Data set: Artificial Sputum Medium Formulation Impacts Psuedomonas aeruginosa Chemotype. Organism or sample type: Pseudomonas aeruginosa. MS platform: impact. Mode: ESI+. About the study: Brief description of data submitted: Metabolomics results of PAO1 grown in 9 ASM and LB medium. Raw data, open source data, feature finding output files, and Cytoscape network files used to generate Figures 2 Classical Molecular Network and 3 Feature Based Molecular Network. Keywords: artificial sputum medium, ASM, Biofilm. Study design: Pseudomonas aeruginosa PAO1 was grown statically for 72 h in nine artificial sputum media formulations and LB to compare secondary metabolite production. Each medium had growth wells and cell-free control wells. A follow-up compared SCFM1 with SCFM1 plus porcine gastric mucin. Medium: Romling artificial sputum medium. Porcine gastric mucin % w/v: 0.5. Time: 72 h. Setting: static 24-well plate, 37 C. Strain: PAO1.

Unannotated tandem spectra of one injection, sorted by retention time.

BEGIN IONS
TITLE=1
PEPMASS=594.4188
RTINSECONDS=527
72.0429 1
81.0730 3
104.0716 1
157.1029 1
165.0548 1
166.0531 1
186.1863 1
210.0806 4
211.0862 8
212.0920 3
236.0951 2
252.1536 1
309.3286 2
310.3160 2
312.1837 1
314.2760 1
324.2069 1
327.3371 3
376.2389 1
397.1068 1
437.2569 1
465.3060 1
538.2899 1
575.4062 1
579.3907 3
580.3993 3
592.4086 2
594.4185 100
END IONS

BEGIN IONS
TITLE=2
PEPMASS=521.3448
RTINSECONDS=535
165.0891 1
183.0990 2
209.1154 1
211.0917 1
211.1296 1
237.1456 7
260.1629 1
307.1882 16
308.1906 4
325.1981 3
333.2044 1
335.2209 3
336.2223 1
351.2166 5
352.2144 1
353.2289 4
354.2319 1
361.2346 3
362.2414 1
379.2453 41
380.2477 11
381.2560 2
501.3756 3
502.3825 1
519.2615 4
519.3309 1
519.3814 2
521.3442 100
END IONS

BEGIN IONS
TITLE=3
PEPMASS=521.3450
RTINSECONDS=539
109.1025 3
123.0877 2
139.1092 2
184.8912 2
209.0683 2
210.0752 2
226.0703 3
229.1403 2
237.1480 6
238.1535 2
244.1711 2
307.1889 25
308.1911 6
325.1960 3
351.2142 4
352.2190 3
352.8047 2
379.2458 35
380.2525 8
389.2651 4
407.2822 2
453.3485 2
501.3771 7
502.3836 4
519.2646 6
519.3131 2
519.3862 4
521.3448 100
END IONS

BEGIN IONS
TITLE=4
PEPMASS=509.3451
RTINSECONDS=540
157.0813 2
197.0793 2
197.1168 2
198.0813 1
207.0505 2
208.0567 1
211.0909 1
211.1319 2
225.0633 2
226.0668 1
249.1232 1
258.1719 2
260.1625 3
321.2025 4
325.1968 3
335.2227 4
338.3018 4
339.2139 7
349.2373 2
353.2315 3
354.2327 2
367.2467 13
368.2497 3
381.2625 4
489.3008 2
507.3275 3
507.3657 5
509.3456 100
END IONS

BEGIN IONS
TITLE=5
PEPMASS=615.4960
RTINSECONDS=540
86.0624 1
104.0717 2
118.0851 2
123.0406 3
137.0572 1
137.1336 2
161.1310 1
186.0556 2
189.0996 1
211.0852 5
254.0522 2
260.1653 4
282.1456 3
290.1998 1
296.1395 1
315.1863 1
315.2816 1
331.1686 2
332.1588 1
356.2943 7
360.6935 1
515.3812 3
600.3491 1
600.4201 2
612.3585 2
613.3550 2
613.4469 3
615.4977 100
END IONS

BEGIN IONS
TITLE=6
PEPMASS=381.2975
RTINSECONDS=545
127.0524 6
130.0675 6
140.0710 9
143.0144 4
144.0441 4
146.1166 5
158.0782 5
159.0673 4
162.0517 5
172.0731 17
173.0835 5
178.0501 6
182.0870 4
184.0773 13
186.0914 5
196.0801 5
209.0691 7
213.0218 5
225.1238 4
232.2011 4
268.1625 4
281.1046 5
284.3235 5
295.1542 4
306.2842 4
308.1522 5
341.2386 4
381.2980 100
END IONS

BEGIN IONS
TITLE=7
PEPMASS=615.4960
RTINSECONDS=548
119.0863 4
122.0628 5
122.9741 5
147.1134 5
163.1096 6
182.0932 5
184.0767 6
210.0772 7
211.0878 8
214.2505 5
227.1289 7
232.0598 17
237.1107 7
254.1501 5
258.1692 4
260.1647 18
301.1193 6
321.1623 5
356.1124 5
408.3442 5
469.3388 6
506.3086 5
516.2830 6
531.8925 5
601.5240 5
613.3912 6
613.4432 10
615.4961 100
END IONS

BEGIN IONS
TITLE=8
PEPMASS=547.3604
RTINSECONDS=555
165.0883 2
183.1018 1
209.0798 2
211.0908 2
228.1337 2
233.1109 5
234.1167 1
245.1439 1
253.1019 1
263.1629 6
264.1667 1
265.1071 1
307.1894 19
308.1913 3
319.1125 1
325.1997 3
375.2103 1
377.2344 3
378.2355 2
379.2412 1
387.2502 3
395.2041 1
396.2018 1
405.2610 38
406.2651 10
407.2655 1
433.2486 1
547.3604 100
END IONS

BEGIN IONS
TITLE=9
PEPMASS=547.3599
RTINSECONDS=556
93.0714 3
125.0954 3
135.1221 4
153.1299 7
171.1378 8
205.0800 53
206.0863 3
211.0946 5
233.1120 100
234.1160 14
261.1429 8
263.1609 3
267.1178 3
288.1941 4
307.1899 6
308.1953 5
351.2162 4
375.2139 14
377.1888 5
377.2301 10
379.2077 3
387.2555 8
404.2513 5
405.2611 28
406.2676 9
433.2893 5
545.3416 7
547.3608 90
END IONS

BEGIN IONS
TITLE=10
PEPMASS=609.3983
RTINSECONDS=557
137.0567 5
155.0697 6
211.0848 12
212.0928 4
225.0658 12
279.1443 4
280.1581 4
297.1665 24
307.1890 7
308.1899 6
314.2100 4
325.1976 15
326.1996 4
335.2200 20
337.2782 5
467.3013 23
468.3000 12
477.3206 31
478.3216 4
525.8988 6
526.8956 5
529.8970 4
543.9070 4
571.3551 12
572.3628 6
607.3757 6
607.4261 4
609.3979 100
END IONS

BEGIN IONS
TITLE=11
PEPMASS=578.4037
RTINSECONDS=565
83.0500 2
109.1003 2
210.0725 4
211.0875 6
236.0950 5
242.1553 2
247.0500 2
266.1409 4
270.1829 3
273.1063 2
288.1931 6
294.1356 2
295.1529 5
305.1142 2
314.2802 3
318.1673 3
322.1660 4
340.2247 6
345.1404 2
360.2029 3
366.6978 3
405.3022 3
519.2644 6
519.3691 2
565.3516 2
576.4141 4
576.5021 6
578.4019 100
END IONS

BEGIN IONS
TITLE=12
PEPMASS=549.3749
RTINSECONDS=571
98.0611 5
116.0733 1
165.0889 2
183.0981 1
211.1301 2
212.0953 1
212.1334 1
237.1455 7
238.1491 1
264.2678 2
270.1725 2
288.1788 1
298.3483 1
333.2036 1
335.2183 14
336.2209 2
353.2269 2
361.2367 2
362.2358 1
378.3039 1
379.2452 26
380.2473 8
381.2525 1
389.2672 1
407.2768 22
408.2808 8
409.2865 1
549.3757 100
END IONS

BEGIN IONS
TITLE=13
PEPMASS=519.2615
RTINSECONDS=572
131.1719 4
163.1136 4
165.1624 3
201.1671 3
207.0509 4
210.0679 3
212.0923 6
225.0649 8
240.1393 9
243.1593 5
259.1241 4
260.1630 15
261.1724 3
262.1697 4
284.1558 4
356.1596 3
364.1772 6
381.2675 4
463.3040 6
473.3823 4
482.3638 6
485.3109 5
499.2929 6
500.3752 7
517.2484 3
517.3101 4
517.3643 8
519.2628 100
END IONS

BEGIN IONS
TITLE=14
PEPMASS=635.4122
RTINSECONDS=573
115.0839 6
116.0780 5
121.1045 5
165.0888 4
166.0842 3
181.0822 3
260.1721 5
264.2705 11
265.2523 3
273.1835 3
282.2786 5
323.1779 8
324.1905 5
335.2131 4
351.2166 5
353.2255 5
354.2336 6
419.2766 3
422.3060 3
447.2768 6
466.2910 4
475.3023 4
477.3196 8
493.3151 10
494.3179 9
495.3209 4
633.4075 7
635.4138 100
END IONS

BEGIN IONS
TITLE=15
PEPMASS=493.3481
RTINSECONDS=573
91.0573 4
109.0685 4
137.1300 3
149.1000 3
153.0826 4
159.0689 3
163.0668 3
181.0843 8
183.0672 3
194.0874 5
210.0810 4
211.0929 4
212.0952 6
213.0699 4
231.1965 3
265.2540 3
270.1850 6
282.2743 4
298.1812 7
307.1119 6
363.1765 16
387.2730 3
419.2357 7
441.2176 5
478.4037 3
491.2695 3
491.3688 4
493.3495 100
END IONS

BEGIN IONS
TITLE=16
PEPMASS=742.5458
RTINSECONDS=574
109.1021 2
154.1221 3
155.1062 3
166.1234 2
172.1322 5
184.1310 5
210.1496 2
222.1477 3
240.1591 7
246.1677 2
258.1688 57
259.1725 5
260.1742 3
313.2731 4
314.1941 2
332.2078 3
467.3729 4
484.3978 2
522.4192 2
552.4208 3
570.4371 32
571.4415 12
599.5060 2
603.5346 5
604.5377 2
605.5488 5
740.5162 4
742.5455 100
END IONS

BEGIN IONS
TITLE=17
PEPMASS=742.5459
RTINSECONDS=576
155.1051 3
168.1387 4
184.1320 10
186.1479 3
210.1515 3
215.1268 3
217.0978 3
240.1608 9
258.1694 57
259.1732 10
260.1818 4
279.1096 4
313.2730 5
332.2033 3
484.3992 3
496.4027 6
552.4274 11
570.4374 50
571.4371 9
572.4429 4
577.5190 6
602.5259 3
603.5390 10
604.5408 4
605.5574 8
740.4793 3
740.5169 5
742.5453 100
END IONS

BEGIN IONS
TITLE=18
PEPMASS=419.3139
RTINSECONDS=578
70.0694 5
101.0598 4
104.0538 5
111.0822 6
120.0827 5
121.0906 7
122.0331 4
123.0417 6
132.1028 4
145.1019 4
149.0270 4
173.0811 4
176.1024 9
184.0762 4
198.1196 4
203.0470 5
206.1179 9
209.1195 5
221.0574 4
223.0870 6
279.1254 5
283.1936 7
288.1924 8
321.1449 11
326.2862 5
360.2481 4
417.3297 7
419.3135 100
END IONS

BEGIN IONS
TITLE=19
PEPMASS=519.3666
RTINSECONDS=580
141.0907 3
159.0634 5
168.0785 3
181.0451 3
181.0816 9
195.1027 6
207.0536 8
208.0555 3
211.0865 4
225.0649 7
238.1241 7
242.1546 5
242.1759 3
243.0548 3
243.1531 3
260.1651 15
261.1859 3
281.3180 4
298.3394 4
313.2780 3
321.6898 4
420.2280 3
461.8210 3
500.3891 3
517.3045 7
517.3834 4
517.4409 4
519.3655 100
END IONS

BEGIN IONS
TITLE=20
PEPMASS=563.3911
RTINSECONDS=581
119.0498 5
135.0442 6
157.1275 5
167.0700 11
192.1055 5
195.0957 6
211.1049 5
225.1446 5
251.1273 6
260.1654 17
264.2653 6
277.1350 5
284.1645 14
285.1652 6
286.1763 11
288.1939 15
310.3222 6
312.1944 8
313.9130 6
314.2080 6
320.1189 5
338.2780 7
355.9314 7
507.3635 10
519.4058 6
548.5470 5
561.3975 12
563.3896 100
END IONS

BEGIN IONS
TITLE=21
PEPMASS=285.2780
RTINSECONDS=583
89.0615 4
97.0645 4
130.0689 4
132.0423 7
133.0573 7
141.0943 4
144.0813 4
146.0614 41
147.0675 19
153.0574 5
162.0516 4
172.0759 4
174.0570 32
175.0616 65
176.0682 6
176.1452 4
186.0541 100
187.0591 5
188.0721 30
189.0779 8
198.0952 6
199.0636 16
201.0804 8
202.0867 11
210.0906 4
211.0933 5
213.0755 8
241.1125 4
END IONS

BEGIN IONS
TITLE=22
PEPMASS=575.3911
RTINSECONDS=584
90.0625 1
107.0845 1
181.0842 1
183.0974 1
193.1233 1
211.0790 1
211.1311 3
260.1648 2
263.1620 4
288.1951 1
333.2008 1
335.2194 20
336.2224 2
337.2231 1
353.2320 2
361.2328 1
387.2485 3
388.2535 1
405.2624 30
406.2672 11
407.2735 3
415.2844 1
433.2926 14
434.2921 7
557.4249 1
573.3731 1
573.4373 1
575.3915 100
END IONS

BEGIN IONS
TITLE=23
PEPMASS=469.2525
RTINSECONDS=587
82.0745 2
85.1013 3
109.1016 4
121.0909 2
137.1192 3
198.0773 2
222.0827 3
223.0838 3
227.0278 12
228.0340 5
229.0426 20
230.0460 7
241.0426 42
242.0480 7
243.0424 4
255.0590 15
256.0593 4
260.1632 7
283.0530 11
284.0540 3
286.0592 2
286.1822 4
301.0638 67
302.0692 11
303.0706 4
399.3458 2
467.3738 4
469.2516 100
END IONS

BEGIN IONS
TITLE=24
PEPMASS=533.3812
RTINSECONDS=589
97.1010 2
154.1351 1
189.1301 1
195.1015 4
224.1147 1
229.1430 2
251.0473 2
251.1261 2
259.1250 1
266.1536 2
274.1433 1
307.1090 6
320.1876 2
321.1825 2
322.1967 1
339.2955 1
340.2996 1
361.1945 3
363.1745 5
364.1792 4
377.1861 2
417.2571 4
419.1989 1
473.3167 2
495.3015 10
520.3522 1
531.3883 1
533.3813 100
END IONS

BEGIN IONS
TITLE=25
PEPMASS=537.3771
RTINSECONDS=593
183.0983 4
209.0706 3
211.1285 5
256.1307 3
257.1346 3
258.1463 11
259.1577 2
260.1654 10
261.1675 2
274.1443 3
282.2813 3
286.1844 4
321.2035 5
322.2021 2
349.2349 23
350.2359 7
353.2305 10
354.2298 3
363.1733 2
377.2639 7
378.2697 3
381.2610 10
382.2596 3
441.2150 2
497.2776 19
498.2833 4
535.3951 4
537.3758 100
END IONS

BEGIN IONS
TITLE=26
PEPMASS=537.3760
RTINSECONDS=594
126.0993 4
209.0699 6
210.0722 3
211.1302 4
256.1297 7
258.1486 18
260.1639 25
264.2669 4
274.1455 6
282.2771 15
284.1635 6
286.1812 17
299.3087 5
321.2049 13
349.2363 11
350.2346 4
353.2321 7
363.1748 7
364.1728 4
377.2639 10
378.2742 9
381.2618 13
382.2708 4
441.2148 8
497.2775 30
498.2787 12
535.4053 5
537.3748 100
END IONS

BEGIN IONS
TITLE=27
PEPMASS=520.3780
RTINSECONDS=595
183.0676 6
184.0730 4
197.0808 3
240.1370 100
241.1410 17
260.1645 3
END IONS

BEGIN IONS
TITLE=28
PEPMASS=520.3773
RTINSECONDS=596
183.0667 6
184.0739 6
197.0825 5
240.1373 100
241.1411 22
258.1468 2
260.1635 33
261.1697 3
266.1518 5
501.3066 2
END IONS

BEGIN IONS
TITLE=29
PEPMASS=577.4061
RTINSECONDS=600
119.0891 1
165.0890 2
193.1212 1
211.1299 1
237.1464 4
239.2361 1
260.1625 1
265.1814 1
274.1747 1
296.1964 1
314.2235 1
335.2200 2
361.2380 2
363.2518 9
364.2543 2
379.2481 4
381.2639 2
382.2661 1
389.2674 3
407.2758 24
408.2832 7
409.2864 2
417.2991 1
435.3093 7
436.3101 3
575.4097 2
575.5046 2
577.4072 100
END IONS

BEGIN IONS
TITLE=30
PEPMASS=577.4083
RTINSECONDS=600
165.0903 1
193.1256 1
211.1322 1
219.1386 1
237.1464 7
238.1485 1
265.1830 1
268.1613 1
270.1864 1
287.1765 1
335.2179 1
353.2318 1
361.2375 1
363.2500 14
364.2513 2
366.1829 1
379.2491 5
381.2655 3
382.2661 1
407.2755 24
408.2812 6
409.2857 2
435.3094 6
436.3160 2
519.2531 1
575.3792 1
575.5015 2
577.4062 100
END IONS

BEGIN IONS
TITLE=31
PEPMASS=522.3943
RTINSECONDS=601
159.0650 3
175.0623 2
240.1367 3
242.1534 47
243.1564 10
258.1503 4
260.1636 100
261.1686 14
284.1685 2
286.1800 2
307.1103 2
520.2622 6
522.3926 12
END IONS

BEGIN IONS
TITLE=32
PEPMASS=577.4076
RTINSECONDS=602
101.0738 2
165.0915 2
193.1198 2
210.1635 1
211.0856 2
212.0952 2
219.1335 2
237.1470 4
238.1487 2
260.1613 1
264.2694 1
296.1960 1
298.1853 1
335.2222 4
363.2513 11
364.2551 6
379.2513 2
381.2641 2
389.2628 1
391.2811 2
407.2780 27
408.2805 7
409.2856 2
435.3132 10
436.3096 2
575.4023 2
575.5001 6
577.4072 100
END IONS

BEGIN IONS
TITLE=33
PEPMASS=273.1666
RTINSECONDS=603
99.0821 6
120.0415 6
134.0507 7
146.0633 9
159.0663 49
160.0792 14
172.0760 10
174.1121 6
175.0614 59
176.0653 6
182.0634 10
184.0764 8
186.0541 14
186.0901 10
188.0708 11
192.1163 6
232.0613 16
273.1690 100
END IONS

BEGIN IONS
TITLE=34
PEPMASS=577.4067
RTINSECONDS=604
95.0854 1
193.1190 2
211.1304 2
237.1453 3
265.1780 3
335.2198 9
361.2383 1
363.2516 8
364.2546 3
379.2496 2
381.2585 1
389.2667 3
407.2773 40
408.2809 10
409.2837 1
435.3091 8
436.3131 2
451.2652 2
452.2740 1
519.2581 1
575.5016 2
577.4078 100
END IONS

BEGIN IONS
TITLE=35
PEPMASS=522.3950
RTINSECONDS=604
159.0668 7
242.1535 100
243.1575 18
260.1647 9
261.1695 2
520.2626 5
522.3969 11
END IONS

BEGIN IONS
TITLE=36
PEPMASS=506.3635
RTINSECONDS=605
95.0846 4
123.1173 2
133.1023 5
135.1178 4
154.0892 3
163.1478 3
177.1642 3
193.1972 3
197.0839 6
198.0900 13
199.0955 3
205.1930 3
210.0896 6
211.0960 6
219.2109 3
224.1088 4
226.1223 100
227.1263 14
240.1384 3
246.1492 5
247.2467 3
470.3475 7
471.3494 3
478.3709 7
488.3565 33
489.3543 14
504.3507 9
506.3643 30
END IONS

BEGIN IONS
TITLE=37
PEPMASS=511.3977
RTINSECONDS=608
132.0824 1
157.0761 1
159.0689 1
162.0545 1
182.1612 1
197.1144 1
198.0899 2
226.1206 3
227.1234 3
248.1662 1
255.1538 1
256.1362 3
258.1494 53
259.1541 6
260.1710 3
261.0682 1
261.1676 1
267.1282 1
270.1848 1
274.1462 2
276.1602 15
283.1903 1
471.2357 2
509.3832 2
509.4220 1
511.3974 100
END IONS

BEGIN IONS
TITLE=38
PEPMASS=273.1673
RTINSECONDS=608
109.1001 9
124.0412 10
144.9921 10
147.0656 9
159.0668 44
160.0734 46
173.0842 15
175.0643 39
175.1501 9
176.0721 9
188.0692 14
189.0779 30
214.0847 18
273.1650 100
END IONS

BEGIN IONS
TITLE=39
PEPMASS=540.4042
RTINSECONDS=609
159.0677 2
258.1481 100
259.1519 19
260.1641 9
274.1435 4
274.1820 3
276.1583 19
277.1632 3
286.1797 24
287.1817 6
288.1931 6
304.1902 3
484.3817 4
497.2788 9
498.2844 5
538.4152 13
540.4063 11
END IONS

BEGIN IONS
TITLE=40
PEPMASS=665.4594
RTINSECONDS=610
158.1177 4
165.0879 2
183.1010 2
211.1301 3
307.1894 5
308.1901 2
325.1979 5
335.2203 9
336.2229 2
353.2310 14
354.2344 2
363.2522 4
364.2549 1
381.2615 13
382.2647 2
467.2961 2
477.3188 14
478.3233 5
495.3312 7
496.3346 3
505.3509 11
506.3532 3
523.3611 12
524.3659 4
525.3698 2
551.3261 2
663.4693 1
665.4594 100
END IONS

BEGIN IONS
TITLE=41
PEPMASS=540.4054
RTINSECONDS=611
258.1482 100
259.1522 17
260.1624 11
264.2703 2
274.1840 2
276.1587 18
277.1616 2
286.1804 7
288.1943 7
497.2780 8
498.2826 4
538.4147 17
540.4066 14
END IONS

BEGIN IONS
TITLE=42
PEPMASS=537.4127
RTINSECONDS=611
256.1348 2
256.1658 2
258.1480 100
259.1523 7
260.1649 11
264.2700 3
274.1433 3
274.1783 5
276.1571 14
282.2790 6
286.1817 4
288.1934 5
307.1102 7
363.1726 10
364.1758 3
419.2325 3
441.2185 3
497.2793 17
498.2851 3
535.3995 2
537.4127 91
END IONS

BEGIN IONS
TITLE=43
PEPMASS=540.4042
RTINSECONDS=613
162.0525 2
176.0708 3
212.1045 3
256.1306 4
258.1486 100
259.1517 13
260.1653 20
261.1694 3
264.2677 3
270.1842 3
274.1450 3
274.1806 6
276.1598 15
282.2791 2
282.2971 2
283.2825 3
284.1645 2
286.1786 9
287.1838 2
288.1960 12
289.2002 3
300.1412 3
302.2108 3
497.2816 13
498.2809 6
499.2908 5
538.4174 24
540.4094 10
END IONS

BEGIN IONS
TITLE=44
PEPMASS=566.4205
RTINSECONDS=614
260.1635 4
282.2789 3
284.1655 3
286.1798 100
287.1826 20
288.1939 8
290.1191 3
304.1908 17
305.1951 4
566.4206 12
END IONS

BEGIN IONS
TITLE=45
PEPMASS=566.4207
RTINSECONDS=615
260.1635 6
282.2821 2
284.1641 4
286.1796 100
287.1839 20
288.1929 6
290.1202 2
304.1902 18
305.1945 5
310.3128 2
566.4206 17
END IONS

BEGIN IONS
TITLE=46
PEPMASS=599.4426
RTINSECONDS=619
125.1343 1
151.1440 1
172.0784 1
241.1686 2
269.1646 44
270.1700 6
271.1703 1
286.1804 1
287.1767 6
288.1976 2
289.2017 1
296.1977 3
297.2017 2
313.2746 5
314.2764 3
343.2013 5
361.2126 19
362.2170 5
525.8994 1
581.4357 1
597.4045 1
597.4726 1
599.4429 100
END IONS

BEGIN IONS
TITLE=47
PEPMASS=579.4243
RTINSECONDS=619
98.0601 4
111.1189 3
116.0749 3
165.0999 3
198.0931 3
211.0887 7
211.1313 3
236.0946 2
239.1634 8
264.2693 3
286.1832 3
298.2064 4
314.2119 6
335.2240 5
336.2234 2
353.2278 7
363.2524 12
364.2538 3
381.2641 6
391.2805 8
409.2923 15
419.3174 6
420.3177 2
435.3691 3
437.3232 42
438.3305 6
577.4007 7
579.4241 100
END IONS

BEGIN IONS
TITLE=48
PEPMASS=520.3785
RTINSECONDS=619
184.0754 2
240.1386 11
258.1483 3
260.1642 100
261.1675 17
262.1706 3
268.1694 42
269.1738 7
518.4366 3
520.3795 2
END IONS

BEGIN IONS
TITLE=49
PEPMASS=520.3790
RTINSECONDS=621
159.0663 3
172.0767 2
183.0662 3
184.0724 6
197.0829 4
198.0936 3
232.1310 2
240.1380 100
241.1421 12
242.1559 2
258.1486 27
259.1508 6
260.1642 74
261.1676 14
268.1697 46
269.1714 7
284.1668 6
286.1795 2
288.1942 4
307.1132 2
518.4376 12
END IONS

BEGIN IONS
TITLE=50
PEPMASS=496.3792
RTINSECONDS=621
183.0673 8
184.0743 6
240.1377 100
241.1404 11
242.1524 6
258.1494 3
260.1638 57
261.1656 11
284.1641 2
END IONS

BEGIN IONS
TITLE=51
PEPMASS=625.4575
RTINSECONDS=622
149.1328 1
171.0925 1
225.0672 1
260.1651 1
264.2683 1
269.1648 50
270.1686 8
271.1672 1
286.1786 1
287.1742 6
339.2879 5
340.2897 1
343.2010 4
344.2114 1
361.2112 21
362.2112 3
363.2130 1
525.8957 4
526.9026 3
543.9069 2
607.4476 3
623.0314 3
623.4655 1
625.4567 100
END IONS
